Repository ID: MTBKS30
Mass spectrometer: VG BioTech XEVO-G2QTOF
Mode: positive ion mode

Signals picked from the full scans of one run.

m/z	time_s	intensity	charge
858.220	196	5.2e2	-
535.204	196	5.0e2	-
259.081	196	1.6e3	-
631.202	196	9.8e2	1
810.330	196	8.0e2	-
163.060	196	7.7e2	-
422.136	196	5.6e2	-
205.086	196	6.3e2	-
532.182	196	6.4e2	2
858.232	196	5.6e2	-
456.072	196	1.7e3	-
127.038	196	7.0e2	-
631.191	197	7.5e2	2
133.049	197	7.3e2	-
127.040	197	7.2e2	-
470.234	197	5.9e2	-
425.140	197	5.9e2	-
85.028	197	5.5e2	-
757.213	197	9.3e2	-
478.170	198	9.0e2	1
325.138	198	5.6e2	-
480.185	198	5.1e2	-
314.068	198	7.9e2	-
626.307	198	7.2e2	-
194.057	198	5.0e2	-
374.145	198	1.0e3	1
478.169	199	9.0e2	-
450.217	199	5.5e2	-
608.289	199	9.1e2	-
473.245	199	5.2e2	-
626.291	199	5.0e2	-
640.275	199	6.0e2	-
420.181	199	7.8e2	-
351.157	199	5.5e2	-
409.180	200	5.2e2	-
420.188	200	5.4e2	-
488.151	200	5.5e2	-
167.107	201	5.1e2	-
191.106	201	1.2e3	-
130.966	201	5.3e2	-
197.117	202	8.8e2	-
624.275	202	7.4e2	-
536.261	202	1.6e3	-
470.233	202	6.2e2	-
175.148	202	1.5e3	-
173.132	202	7.0e2	1
506.274	203	6.9e2	-
534.286	203	4.9e2	1
191.143	203	6.8e2	-
606.278	203	1.2e3	1
385.114	203	6.7e2	-
532.264	203	5.8e2	-
393.058	204	1.4e3	1
383.099	204	9.4e2	1
181.050	204	1.1e3	-
354.091	204	5.7e2	-
468.213	204	8.5e2	-
624.284	204	1.7e3	-
193.071	204	8.7e2	-
391.044	204	7.3e2	-
385.110	204	7.2e2	-
398.146	204	5.1e2	-
353.087	205	1.8e3	-
449.041	205	1.1e3	-
608.288	205	7.9e2	-
624.298	205	5.9e2	-
434.217	205	1.1e3	-
385.115	205	6.0e2	-
207.065	205	8.4e2	-
606.278	205	6.6e2	-
822.312	205	5.6e2	-
500.240	206	9.7e2	-
149.023	206	5.9e2	-
503.261	206	6.5e2	-
189.127	208	9.6e2	-
219.174	208	1.0e3	1
381.227	208	5.5e2	-
329.105	208	1.8e3	1
201.163	208	1.1e3	-
432.260	208	5.6e2	-
130.965	208	5.5e2	-
135.117	208	4.9e2	-
163.111	208	6.9e2	-
208.141	208	1.4e3	-
149.096	208	9.1e2	-
225.149	208	6.8e2	-
211.133	208	9.4e2	-
387.202	208	8.7e2	-
425.158	208	7.0e2	-
503.256	208	5.1e2	-
400.218	209	1.2e3	1
421.148	209	1.2e3	-
161.132	209	7.4e2	-
295.101	209	5.4e2	-
436.101	209	5.2e2	-
240.160	209	7.8e2	-
209.153	209	5.2e2	-
233.081	209	8.3e2	-
225.147	209	5.8e2	-
594.133	210	6.2e2	-
110.020	210	5.3e2	-
233.084	211	1.2e3	1
500.239	211	8.7e2	-
148.047	211	7.0e2	-
500.251	211	6.1e2	-
233.085	211	1.2e3	-
750.323	211	9.3e2	-
197.118	212	1.2e3	-
822.305	212	7.1e2	1
219.176	212	5.8e2	-
158.961	213	1.4e3	-
237.189	213	8.4e2	-
627.305	213	6.8e2	1
626.302	213	1.6e3	-
750.319	213	7.5e2	1
237.185	214	6.9e2	-
337.091	214	1.1e3	-
626.291	214	5.4e2	-
464.181	214	9.5e2	-
97.028	214	5.6e2	-
822.310	215	5.3e2	-
259.081	215	6.0e2	-
115.038	215	5.2e2	-
464.174	215	8.9e2	1
486.105	215	7.5e2	-
121.028	215	5.1e2	-
492.206	216	1.4e3	1
434.216	216	1.0e3	-
469.132	216	5.9e2	-
209.117	217	1.7e3	-
130.966	217	5.7e2	-
240.160	218	1.0e3	1
434.224	218	5.6e2	-
688.261	218	1.1e3	1
381.226	218	9.2e2	-
500.253	219	8.0e2	-
854.333	219	5.4e2	-
237.186	219	5.0e2	-
499.247	219	8.5e2	-
706.274	220	1.5e3	1
250.133	220	7.9e2	-
197.081	221	4.9e2	-
734.322	221	8.6e2	1
228.067	222	6.1e2	-
369.118	222	6.0e2	1
589.376	222	5.1e2	1
470.089	222	1.5e3	-
477.305	222	9.9e2	-
241.072	222	7.0e2	-
265.092	222	5.2e2	-
105.070	222	7.2e2	-
285.133	222	9.9e2	-
457.136	222	9.7e2	-
470.085	222	1.4e3	-
439.158	222	6.3e2	-
193.049	223	5.8e2	-
417.174	223	7.4e2	-
463.237	223	7.3e2	-
456.136	223	1.6e3	-
537.208	223	7.2e2	-
519.205	223	7.3e2	-
338.045	223	5.2e2	-
228.064	223	5.3e2	-
135.082	223	5.2e2	-
499.253	224	1.0e3	-
250.131	224	6.6e2	-
193.051	224	5.8e2	-
519.196	224	6.8e2	-
543.229	224	1.5e3	-
288.161	224	7.1e2	-
499.259	224	9.3e2	-
383.098	224	7.7e2	-
544.234	224	6.9e2	-
852.294	224	5.4e2	1
202.123	224	9.3e2	-
626.382	225	1.0e3	-
195.104	225	7.2e2	-
135.080	225	6.1e2	-
177.052	225	6.5e2	-
619.737	225	9.6e2	-
449.111	225	8.8e2	1
422.152	225	6.6e2	-
117.069	225	8.9e2	-
223.096	225	7.5e2	-
177.091	225	5.9e2	-
223.099	225	6.0e2	-
423.154	225	5.6e2	1
417.171	226	1.4e3	-
611.256	226	8.1e2	-
626.388	226	6.4e2	-
193.050	226	1.0e3	-
1236.483	226	6.9e2	-
184.096	226	5.3e2	-
817.845	226	9.1e2	-
843.289	226	9.0e2	1
325.109	226	7.6e2	-
227.127	226	7.5e2	-
603.268	226	5.4e2	-
241.109	226	5.4e2	-
195.101	226	9.1e2	-
